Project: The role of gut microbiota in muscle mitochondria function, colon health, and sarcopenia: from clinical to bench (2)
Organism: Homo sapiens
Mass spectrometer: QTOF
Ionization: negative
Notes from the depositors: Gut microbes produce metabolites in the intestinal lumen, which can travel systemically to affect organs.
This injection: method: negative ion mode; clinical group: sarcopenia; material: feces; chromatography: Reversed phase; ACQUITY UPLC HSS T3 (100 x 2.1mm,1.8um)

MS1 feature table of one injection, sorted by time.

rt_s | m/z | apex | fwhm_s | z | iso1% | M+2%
237 | 300.971 | 4.6e2 | 3 | - | - | -
237 | 289.921 | 3.5e2 | 5 | - | - | -
237 | 354.912 | 3.5e2 | 3 | - | - | -
237 | 287.149 | 3.3e2 | 2 | - | - | -
237 | 113.989 | 3.1e2 | 10 | - | - | -
237 | 416.082 | 3.0e2 | 2 | - | - | -
237 | 125.097 | 6.4e2 | 2 | - | - | -
237 | 263.024 | 6.3e2 | 4 | - | - | -
237 | 280.003 | 3.7e2 | 3 | - | - | -
237 | 438.015 | 3.1e2 | 2 | - | - | -
238 | 387.905 | 5.4e2 | 5 | - | - | -
238 | 268.954 | 2.7e2 | 4 | - | - | -
238 | 349.941 | 7.8e2 | 6 | - | - | -
238 | 385.908 | 7.4e2 | 5 | - | - | -
238 | 351.938 | 4.7e2 | 6 | - | - | -
239 | 322.134 | 7.2e2 | 2 | - | - | -
239 | 99.926 | 3.4e2 | 14 | - | - | -
239 | 500.217 | 1.1e3 | 3 | - | - | -
239 | 317.114 | 3.5e2 | 2 | - | - | -
239 | 983.990 | 3.3e2 | 15 | - | - | -
239 | 257.139 | 2.6e2 | 4 | - | - | -
240 | 323.160 | 1.1e3 | 3 | - | - | -
240 | 241.048 | 9.4e2 | 3 | - | - | -
240 | 238.074 | 9.0e2 | 3 | - | - | -
240 | 214.030 | 7.9e2 | 3 | - | - | -
240 | 320.906 | 7.5e2 | 3 | - | - | -
240 | 317.033 | 5.9e2 | 2 | - | - | -
240 | 300.943 | 5.2e2 | 2 | - | - | -
240 | 248.092 | 1.3e3 | 3 | - | - | -
240 | 298.946 | 7.1e2 | 2 | - | - | -
240 | 314.060 | 6.6e2 | 2 | - | - | -
240 | 305.149 | 5.2e2 | 3 | - | - | -
240 | 243.123 | 4.1e2 | 6 | - | - | -
240 | 245.895 | 3.6e2 | 3 | - | - | -
240 | 281.248 | 2.9e2 | 7 | - | - | -
241 | 276.020 | 6.4e2 | 3 | - | - | -
241 | 111.075 | 4.6e2 | 4 | - | - | -
241 | 137.097 | 4.4e2 | 3 | - | - | -
241 | 546.185 | 4.3e2 | 2 | - | - | -
241 | 237.080 | 3.6e2 | 3 | - | - | -
241 | 201.889 | 7.8e2 | 4 | - | - | -
241 | 223.841 | 7.1e2 | 10 | - | - | -
241 | 215.129 | 6.6e2 | 35 | - | - | -
241 | 245.093 | 4.9e2 | 2 | - | - | -
241 | 271.155 | 3.2e2 | 13 | - | - | -
241 | 187.861 | 2.6e2 | 3 | - | - | -
242 | 237.113 | 9.3e2 | 3 | - | - | -
242 | 184.880 | 3.2e2 | 2 | - | - | -
242 | 363.941 | 2.8e2 | 4 | - | - | -
243 | 403.102 | 7.4e2 | 3 | - | - | -
243 | 317.139 | 4.6e2 | 3 | - | - | -
243 | 187.098 | 4.4e2 | 18 | - | - | -
243 | 170.884 | 3.2e2 | 6 | - | - | -
243 | 136.077 | 3.1e2 | 4 | - | - | -
243 | 232.059 | 6.9e2 | 11 | - | - | -
243 | 203.046 | 5.6e2 | 3 | - | - | -
243 | 241.108 | 3.2e2 | 4 | - | - | -
244 | 125.874 | 1.2e3 | 15 | - | - | -
244 | 405.109 | 9.9e2 | 3 | - | - | -
244 | 234.041 | 8.6e2 | 4 | - | - | -
244 | 439.113 | 7.6e2 | 3 | - | - | -
244 | 380.902 | 5.0e2 | 3 | - | - | -
244 | 382.899 | 4.9e2 | 3 | - | - | -
244 | 125.097 | 4.7e2 | 2 | - | - | -
244 | 162.056 | 3.1e2 | 3 | - | - | -
244 | 421.103 | 1.3e3 | 3 | - | - | -
244 | 190.051 | 1.2e3 | 4 | - | - | -
244 | 130.066 | 1.2e3 | 4 | - | - | -
244 | 363.098 | 1.2e3 | 4 | - | - | -
244 | 236.056 | 1.1e3 | 3 | - | - | -
244 | 437.097 | 1.0e3 | 4 | 1 | 37 | -
244 | 116.050 | 8.9e2 | 4 | - | - | -
244 | 218.046 | 8.1e2 | 3 | - | - | -
244 | 127.870 | 8.0e2 | 12 | - | - | -
244 | 347.103 | 8.0e2 | 3 | - | - | -
244 | 186.055 | 6.7e2 | 3 | - | - | -
244 | 172.040 | 6.3e2 | 4 | - | - | -
244 | 256.038 | 6.3e2 | 3 | - | - | -
244 | 375.098 | 6.1e2 | 3 | - | - | -
244 | 365.113 | 6.0e2 | 3 | - | - | -
244 | 160.041 | 5.9e2 | 4 | - | - | -
244 | 146.026 | 5.9e2 | 3 | - | - | -
244 | 328.041 | 5.8e2 | 4 | - | - | -
244 | 289.043 | 5.6e2 | 2 | - | - | -
244 | 377.113 | 5.2e2 | 2 | - | - | -
244 | 262.025 | 4.8e2 | 4 | - | - | -
244 | 435.082 | 4.5e2 | 2 | - | - | -
244 | 131.038 | 4.4e2 | 3 | - | - | -
244 | 393.109 | 3.7e2 | 2 | - | - | -
244 | 484.098 | 3.7e2 | 2 | - | - | -
244 | 394.105 | 3.5e2 | 2 | - | - | -
244 | 453.093 | 3.4e2 | 2 | - | - | -
244 | 566.154 | 3.4e2 | 2 | - | - | -
244 | 344.926 | 3.1e2 | 2 | - | - | -
245 | 191.046 | 1.1e3 | 5 | - | - | -
245 | 330.928 | 1.0e3 | 3 | - | - | -
245 | 407.123 | 6.5e2 | 4 | - | - | -
245 | 142.066 | 5.4e2 | 2 | - | - | -
245 | 319.108 | 4.5e2 | 2 | - | - | -
245 | 361.082 | 4.4e2 | 4 | - | - | -
245 | 468.103 | 3.5e2 | 3 | - | - | -
245 | 132.046 | 1.1e3 | 4 | - | - | -
245 | 324.014 | 4.9e2 | 2 | - | - | -
245 | 185.046 | 3.4e2 | 3 | - | - | -
245 | 514.891 | 3.3e2 | 14 | - | - | -
246 | 335.160 | 6.9e2 | 8 | - | - | -
246 | 285.170 | 7.3e2 | 2 | - | - | -
247 | 275.149 | 2.7e2 | 6 | - | - | -
248 | 78.960 | 4.0e2 | 15 | - | - | -
248 | 103.920 | 4.0e2 | 16 | - | - | -
248 | 1036.992 | 3.3e2 | 9 | - | - | -
248 | 198.808 | 2.9e2 | 7 | - | - | -
249 | 672.176 | 6.1e2 | 3 | - | - | -
249 | 387.107 | 5.8e2 | 2 | - | - | -
249 | 229.108 | 5.6e2 | 2 | - | - | -
249 | 213.113 | 5.0e2 | 82 | - | - | -
249 | 168.887 | 4.4e2 | 19 | - | - | -
249 | 645.157 | 8.0e2 | 3 | - | - | -
249 | 301.071 | 4.6e2 | 3 | - | - | -
249 | 361.129 | 4.6e2 | 2 | - | - | -
249 | 317.066 | 4.3e2 | 9 | - | - | -
249 | 181.839 | 3.8e2 | 8 | - | - | -
249 | 363.943 | 2.8e2 | 5 | - | - | -
250 | 364.066 | 1.2e3 | 6 | - | - | -
250 | 289.165 | 1.1e3 | 3 | - | - | -
250 | 239.129 | 5.6e2 | 3 | - | - | -
250 | 165.913 | 4.3e2 | 35 | - | - | -
250 | 122.894 | 4.2e2 | 25 | - | - | -
250 | 92.929 | 2.8e2 | 4 | - | - | -
250 | 203.886 | 5.3e2 | 19 | - | - | -
251 | 170.884 | 4.9e2 | 38 | - | - | -
251 | 269.070 | 3.9e2 | 3 | - | - | -
251 | 97.961 | 2.9e2 | 3 | - | - | -
251 | 197.930 | 2.8e2 | 2 | - | - | -
251 | 211.947 | 2.7e2 | 3 | - | - | -
251 | 185.082 | 2.9e2 | 7 | - | - | -
252 | 335.154 | 5.3e2 | 2 | - | - | -
252 | 217.851 | 4.3e2 | 16 | - | - | -
252 | 333.136 | 4.2e2 | 2 | - | - | -
252 | 231.123 | 8.5e2 | 3 | - | - | -
252 | 245.895 | 4.7e2 | 14 | - | - | -
252 | 141.092 | 2.7e2 | 3 | - | - | -
253 | 187.861 | 3.9e2 | 19 | - | - | -
253 | 187.098 | 3.5e2 | 3 | - | - | -
253 | 194.928 | 1.2e3 | 30 | - | - | -
253 | 194.956 | 4.3e2 | 24 | - | - | -
253 | 345.153 | 4.0e2 | 2 | - | - | -
253 | 181.938 | 2.7e2 | 10 | - | - | -
254 | 185.875 | 3.5e2 | 8 | - | - | -
254 | 184.882 | 3.4e2 | 7 | - | - | -
254 | 145.862 | 2.9e2 | 9 | - | - | -
255 | 119.947 | 5.5e2 | 127 | - | - | -
255 | 223.100 | 4.8e2 | 2 | - | - | -
256 | 249.080 | 4.2e2 | 2 | - | - | -
256 | 201.025 | 4.2e2 | 17 | - | - | -
256 | 199.097 | 4.0e2 | 11 | - | - | -
256 | 259.049 | 4.0e2 | 2 | - | - | -
256 | 1036.993 | 3.1e2 | 8 | - | - | -
256 | 184.879 | 3.1e2 | 3 | - | - | -
256 | 315.945 | 2.7e2 | 2 | - | - | -
257 | 313.949 | 9.3e2 | 3 | - | - | -
257 | 149.009 | 7.9e2 | 3 | - | - | -
257 | 277.108 | 7.0e2 | 2 | - | - | -
257 | 254.948 | 4.4e2 | 23 | - | - | -
257 | 166.041 | 4.0e2 | 3 | - | - | -
257 | 401.088 | 3.8e2 | 2 | - | - | -
257 | 293.899 | 3.6e2 | 2 | - | - | -
257 | 59.015 | 1.0e3 | 8 | - | - | -
258 | 385.168 | 1.1e3 | 6 | - | - | -
258 | 195.933 | 7.6e2 | 30 | - | - | -
258 | 173.013 | 4.4e2 | 6 | - | - | -
259 | 243.030 | 6.5e2 | 11 | - | - | -
259 | 189.957 | 4.4e2 | 36 | - | - | -
259 | 247.074 | 3.7e2 | 5 | - | - | -
259 | 983.991 | 3.5e2 | 13 | - | - | -
260 | 293.102 | 1.0e3 | 3 | - | - | -
260 | 164.066 | 9.7e2 | 3 | - | - | -
260 | 120.075 | 7.8e2 | 2 | - | - | -
260 | 358.150 | 5.3e2 | 2 | - | - | -
260 | 356.099 | 5.0e2 | 2 | - | - | -
260 | 253.827 | 2.9e2 | 4 | - | - | -
260 | 222.831 | 6.2e2 | 31 | - | - | -
260 | 325.912 | 3.7e2 | 3 | - | - | -
261 | 448.208 | 7.9e2 | 9 | - | - | -
261 | 345.227 | 3.8e2 | 3 | - | - | -
261 | 211.946 | 2.9e2 | 4 | - | - | -
262 | 307.166 | 9.9e2 | 3 | - | - | -
262 | 266.109 | 3.1e2 | 3 | - | - | -
262 | 210.113 | 8.6e2 | 2 | - | - | -
262 | 85.030 | 4.5e2 | 2 | - | - | -
263 | 203.886 | 3.8e2 | 4 | - | - | -
263 | 265.108 | 1.0e3 | 3 | - | - | -
263 | 389.123 | 6.9e2 | 3 | - | - | -
263 | 233.139 | 3.5e2 | 12 | - | - | -
264 | 231.051 | 7.1e2 | 7 | - | - | -
264 | 677.281 | 4.7e2 | 3 | - | - | -
264 | 292.962 | 3.6e2 | 2 | - | - | -
264 | 241.073 | 1.1e3 | 3 | - | - | -
264 | 323.975 | 1.1e3 | 4 | - | - | -
264 | 439.831 | 9.6e2 | 3 | - | - | -
